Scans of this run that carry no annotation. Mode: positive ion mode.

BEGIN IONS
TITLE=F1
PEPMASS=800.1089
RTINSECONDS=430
184.0735 999
800.1044 282
185.0758 185
186.0770 124
763.6181 91
788.6143 71
781.6362 68
789.6187 57
757.5168 42
781.6134 35
END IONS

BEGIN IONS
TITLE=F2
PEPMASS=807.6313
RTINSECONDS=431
807.6307 999
748.5619 201
624.5692 134
184.0735 41
579.5341 29
720.5551 25
185.0753 8
796.6116 6
END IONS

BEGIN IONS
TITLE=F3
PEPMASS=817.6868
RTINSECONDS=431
184.0739 999
759.6358 741
761.5877 289
759.5790 231
465.3495 169
758.5261 128
758.5912 79
799.6727 77
799.6523 66
632.5689 50
END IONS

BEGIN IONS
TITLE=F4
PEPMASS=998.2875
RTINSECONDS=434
998.2866 999
371.1035 261
355.0701 249
429.0849 163
503.1119 116
445.1185 109
281.0529 84
341.0169 64
963.2558 61
811.6449 51
END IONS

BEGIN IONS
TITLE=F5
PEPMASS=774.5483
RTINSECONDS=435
184.0733 999
731.4933 212
185.0764 158
633.5276 67
186.0771 57
611.5474 36
END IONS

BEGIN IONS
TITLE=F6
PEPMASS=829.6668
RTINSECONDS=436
829.6768 999
184.0732 489
385.2707 478
688.5730 428
445.3264 390
386.2762 388
444.3246 257
771.6103 172
730.5722 172
766.5121 115
END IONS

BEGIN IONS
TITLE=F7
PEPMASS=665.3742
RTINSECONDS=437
623.3253 999
567.2640 797
665.3698 598
605.3176 216
215.1443 154
511.2012 149
271.2082 95
279.1135 80
361.0933 69
159.0794 68
END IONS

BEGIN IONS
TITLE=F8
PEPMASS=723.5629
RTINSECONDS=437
582.5421 999
723.5659 668
580.5396 217
581.5448 210
END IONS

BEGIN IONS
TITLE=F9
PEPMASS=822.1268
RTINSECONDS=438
810.6018 999
184.0734 924
822.1194 454
763.6071 352
650.5908 145
751.5203 138
774.5923 135
808.5873 127
788.5956 125
763.5746 79
END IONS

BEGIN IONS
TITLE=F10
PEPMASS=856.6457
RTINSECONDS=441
856.6405 999
184.0729 113
798.6343 105
739.6379 12
796.6323 10
673.5123 9
797.6237 8
757.6176 5
END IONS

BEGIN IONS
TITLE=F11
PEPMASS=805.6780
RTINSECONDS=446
805.6700 999
184.0737 179
747.6108 26
746.6016 21
796.6387 20
664.5790 14
773.6547 13
795.6492 8
774.6552 8
622.6127 8
END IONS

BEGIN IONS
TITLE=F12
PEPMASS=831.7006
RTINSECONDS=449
773.6437 999
184.0733 697
772.6100 30
END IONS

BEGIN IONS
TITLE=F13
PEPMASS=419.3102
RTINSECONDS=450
419.3141 999
410.3062 165
162.9472 132
275.1656 63
149.0254 53
262.2575 46
149.0151 23
118.9185 10
101.1149 10
END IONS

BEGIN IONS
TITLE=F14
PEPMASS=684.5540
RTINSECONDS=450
684.5497 999
339.2861 735
649.5179 383
667.5363 323
667.4602 233
311.2351 224
667.4984 78
171.1220 43
385.2691 38
283.2476 37
END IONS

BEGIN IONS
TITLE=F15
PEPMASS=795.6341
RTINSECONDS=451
795.6292 999
736.5616 194
612.5695 104
184.0737 28
654.5486 12
590.5718 11
132.1378 9
752.5352 8
END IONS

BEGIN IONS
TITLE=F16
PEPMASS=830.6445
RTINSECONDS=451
772.6207 999
184.0723 382
770.6016 119
668.6066 78
771.4784 47
470.3435 44
772.5710 38
361.2742 34
END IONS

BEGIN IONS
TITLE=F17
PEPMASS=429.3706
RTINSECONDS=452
429.3676 999
165.0900 180
219.1400 62
177.0899 60
385.3359 55
191.1058 43
205.1182 30
95.0895 27
163.1017 27
341.0031 26
END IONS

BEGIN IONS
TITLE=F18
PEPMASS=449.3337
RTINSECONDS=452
419.3130 999
262.2530 151
410.3057 136
449.3306 107
162.9493 69
136.9290 65
59.0670 62
59.0605 61
END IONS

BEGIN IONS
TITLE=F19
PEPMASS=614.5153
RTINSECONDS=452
100.1129 999
579.5313 353
281.0164 217
549.3345 162
419.3218 106
83.0899 79
314.2831 61
55.0541 38
371.2198 33
340.2984 32
END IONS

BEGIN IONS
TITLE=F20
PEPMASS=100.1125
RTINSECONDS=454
55.0575 999
100.1140 795
83.0871 758
53.0426 39
END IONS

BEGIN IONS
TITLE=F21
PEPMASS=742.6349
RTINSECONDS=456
742.6297 999
100.1136 218
184.0733 202
337.2818 101
707.5135 45
601.5341 42
406.3155 42
682.4761 33
406.3036 26
163.9970 16
END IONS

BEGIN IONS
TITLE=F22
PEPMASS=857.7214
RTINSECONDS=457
799.6658 999
184.0740 226
758.5806 37
762.5227 31
END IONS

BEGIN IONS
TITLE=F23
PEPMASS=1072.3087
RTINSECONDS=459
1072.3137 999
355.0735 167
371.1021 159
445.1241 125
341.0188 93
429.0924 85
1037.2617 72
1037.2933 56
503.1113 46
281.0527 41
END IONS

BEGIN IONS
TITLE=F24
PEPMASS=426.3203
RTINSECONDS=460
426.3183 999
264.2701 177
162.9462 129
417.3149 119
222.0207 65
118.9218 28
121.1013 11
184.0743 9
100.1215 7
END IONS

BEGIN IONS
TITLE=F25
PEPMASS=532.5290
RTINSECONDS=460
532.5298 999
515.4092 872
329.2121 684
151.0972 438
143.0169 287
133.0842 82
89.0115 58
89.0598 46
END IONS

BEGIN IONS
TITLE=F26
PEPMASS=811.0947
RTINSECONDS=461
751.5811 999
627.5880 801
184.0735 288
626.5920 181
750.6001 98
752.5809 84
787.6404 38
630.6014 34
605.5952 34
END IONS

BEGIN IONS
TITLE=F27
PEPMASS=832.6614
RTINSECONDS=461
832.6548 999
774.6368 293
184.0740 81
630.6114 57
612.5970 55
803.1265 54
386.2852 38
385.2809 29
773.4995 29
447.3358 28
END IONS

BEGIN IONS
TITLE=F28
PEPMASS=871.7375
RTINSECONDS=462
813.6827 999
184.0731 198
871.7335 131
END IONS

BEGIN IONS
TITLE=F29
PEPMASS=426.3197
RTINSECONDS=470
426.3189 999
417.3146 228
100.1138 158
162.9470 108
262.2563 77
222.0215 58
118.9196 28
262.2455 28
264.2655 22
184.0650 19
END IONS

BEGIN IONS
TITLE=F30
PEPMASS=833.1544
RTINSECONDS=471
833.1591 999
803.6133 54
612.6025 48
803.1227 29
613.6110 27
630.5978 26
361.2721 25
184.0745 25
792.5638 19
814.6479 17
END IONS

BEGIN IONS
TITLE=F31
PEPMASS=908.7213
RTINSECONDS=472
850.6684 999
908.7193 212
184.0732 95
490.3576 77
823.6672 42
430.3369 32
848.6232 32
END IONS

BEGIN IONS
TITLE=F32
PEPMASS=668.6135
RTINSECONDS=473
668.6180 999
100.1139 293
55.0586 43
59.0621 15
END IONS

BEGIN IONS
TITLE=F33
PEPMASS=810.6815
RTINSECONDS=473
792.6743 999
184.0729 414
630.6226 398
264.2687 213
751.5773 178
612.6098 103
627.5945 94
648.6295 68
614.6217 44
END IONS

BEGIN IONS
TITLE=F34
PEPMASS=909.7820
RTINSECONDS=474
851.6680 999
184.0726 106
792.6794 94
850.6714 60
810.6855 56
630.6254 50
824.6611 34
909.7783 31
END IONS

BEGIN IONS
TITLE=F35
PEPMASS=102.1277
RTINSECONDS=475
102.1297 999
60.0476 405
60.0839 148
58.0682 117
74.0988 99
72.0824 25
END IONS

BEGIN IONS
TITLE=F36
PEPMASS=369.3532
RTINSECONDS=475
161.1308 999
147.1168 337
259.2442 335
135.1230 323
247.2347 291
133.1067 267
191.1952 256
197.1275 195
100.1148 185
91.0529 177
END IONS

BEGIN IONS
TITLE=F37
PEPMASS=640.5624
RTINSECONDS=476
605.5475 999
340.2948 836
339.2929 432
100.1131 388
341.2980 344
577.5735 193
623.3279 109
623.5505 103
623.5819 52
622.6096 52
END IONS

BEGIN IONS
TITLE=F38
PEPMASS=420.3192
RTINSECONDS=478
420.3216 999
313.0028 390
162.9469 309
325.0376 302
411.3128 211
264.2714 195
392.3213 158
343.0677 148
337.2278 88
118.9222 87
END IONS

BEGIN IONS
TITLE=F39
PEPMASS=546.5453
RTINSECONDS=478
546.5419 999
151.0973 738
89.0657 149
133.0852 129
89.0586 85
100.1160 74
280.3118 62
175.1519 25
END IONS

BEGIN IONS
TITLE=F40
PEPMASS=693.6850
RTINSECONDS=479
576.5735 999
594.5790 302
236.2381 269
693.6854 218
558.5614 84
321.2088 48
633.4809 35
254.2509 34
END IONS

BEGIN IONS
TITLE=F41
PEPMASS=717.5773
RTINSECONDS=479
717.5821 999
184.0714 153
618.1920 73
610.2632 41
700.3976 33
59.0658 22
END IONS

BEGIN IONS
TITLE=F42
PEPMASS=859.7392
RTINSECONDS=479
801.6883 999
184.0732 204
859.7349 197
END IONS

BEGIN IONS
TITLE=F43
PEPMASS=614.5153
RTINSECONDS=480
614.5185 999
579.5292 756
100.1129 260
597.5295 81
341.2949 80
314.2789 76
339.2889 71
340.2942 69
579.3678 64
577.5233 52
END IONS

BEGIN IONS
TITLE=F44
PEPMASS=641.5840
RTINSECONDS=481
606.5429 999
641.5800 593
341.2964 477
340.2943 419
342.3004 234
339.2882 160
624.5536 113
605.5496 58
604.5397 43
END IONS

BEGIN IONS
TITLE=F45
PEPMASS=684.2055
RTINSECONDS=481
684.2036 999
429.0923 265
341.0208 188
355.0721 118
221.0838 53
281.0521 39
266.9980 37
207.0310 25
400.9843 22
147.0650 18
END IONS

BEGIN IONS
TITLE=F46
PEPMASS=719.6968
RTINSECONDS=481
602.5864 999
620.5973 319
719.7009 244
262.2530 233
659.4942 99
321.2095 69
584.5735 68
264.2684 38
END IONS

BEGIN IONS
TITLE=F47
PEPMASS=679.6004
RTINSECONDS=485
679.5946 999
59.0630 263
602.5208 36
379.2842 33
382.3059 32
381.3016 28
380.2838 23
662.5424 15
580.5997 15
383.3203 11
END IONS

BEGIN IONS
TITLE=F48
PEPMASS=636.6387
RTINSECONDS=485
618.6215 999
636.6303 417
264.2678 407
601.5226 136
282.2780 90
600.6122 67
250.2520 62
537.5369 56
337.2739 51
339.2880 38
END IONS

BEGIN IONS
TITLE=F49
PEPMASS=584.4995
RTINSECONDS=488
369.3527 999
584.4991 96
219.1963 79
189.1588 73
147.1162 48
END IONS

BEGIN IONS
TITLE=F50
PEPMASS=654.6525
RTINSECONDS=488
654.6539 999
184.0739 297
636.6097 245
59.0638 187
591.5908 177
END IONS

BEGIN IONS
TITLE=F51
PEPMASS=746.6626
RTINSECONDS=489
746.6572 999
184.0732 879
629.6086 460
605.5483 355
282.2765 310
100.1125 182
647.6231 170
262.2513 135
629.5731 111
605.5757 82
END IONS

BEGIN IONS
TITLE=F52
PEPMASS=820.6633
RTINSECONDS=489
820.6514 999
762.6029 222
184.0728 120
803.6934 55
185.0792 54
762.5740 43
816.7111 34
815.6719 30
802.5654 30
802.6934 30
END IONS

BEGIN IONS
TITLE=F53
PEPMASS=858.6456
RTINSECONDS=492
858.6425 999
385.2733 280
474.3688 156
184.0736 155
717.6243 94
798.5819 70
800.6578 66
793.5419 48
376.3898 45
775.5361 41
END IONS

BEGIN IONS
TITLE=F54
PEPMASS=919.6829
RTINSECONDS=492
837.6785 999
919.6876 910
778.6073 185
654.6160 70
END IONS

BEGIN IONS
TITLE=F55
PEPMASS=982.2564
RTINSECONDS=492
982.2594 999
371.1020 202
355.0699 172
445.1103 91
341.0169 71
429.0929 62
519.1443 54
281.0525 50
445.1289 42
267.0027 27
END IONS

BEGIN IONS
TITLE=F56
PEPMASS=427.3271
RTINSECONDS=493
427.3289 999
418.3216 311
162.9466 188
406.3416 160
100.1119 96
264.2670 78
222.0202 62
418.3009 56
286.2001 47
184.0766 37
END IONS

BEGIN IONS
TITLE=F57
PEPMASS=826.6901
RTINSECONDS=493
815.6984 999
184.0739 330
778.6059 297
654.6152 122
END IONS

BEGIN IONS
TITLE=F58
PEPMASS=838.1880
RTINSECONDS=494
778.6058 999
654.6147 745
779.6077 188
838.1843 169
655.6146 82
END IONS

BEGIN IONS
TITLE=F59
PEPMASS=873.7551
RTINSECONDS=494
815.7004 999
184.0736 161
873.7511 143
END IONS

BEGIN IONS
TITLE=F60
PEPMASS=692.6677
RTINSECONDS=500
692.6660 999
59.0626 107
593.5988 105
577.5041 76
280.2617 29
675.5865 22
674.6550 22
648.6293 22
593.3805 21
88.1109 13
END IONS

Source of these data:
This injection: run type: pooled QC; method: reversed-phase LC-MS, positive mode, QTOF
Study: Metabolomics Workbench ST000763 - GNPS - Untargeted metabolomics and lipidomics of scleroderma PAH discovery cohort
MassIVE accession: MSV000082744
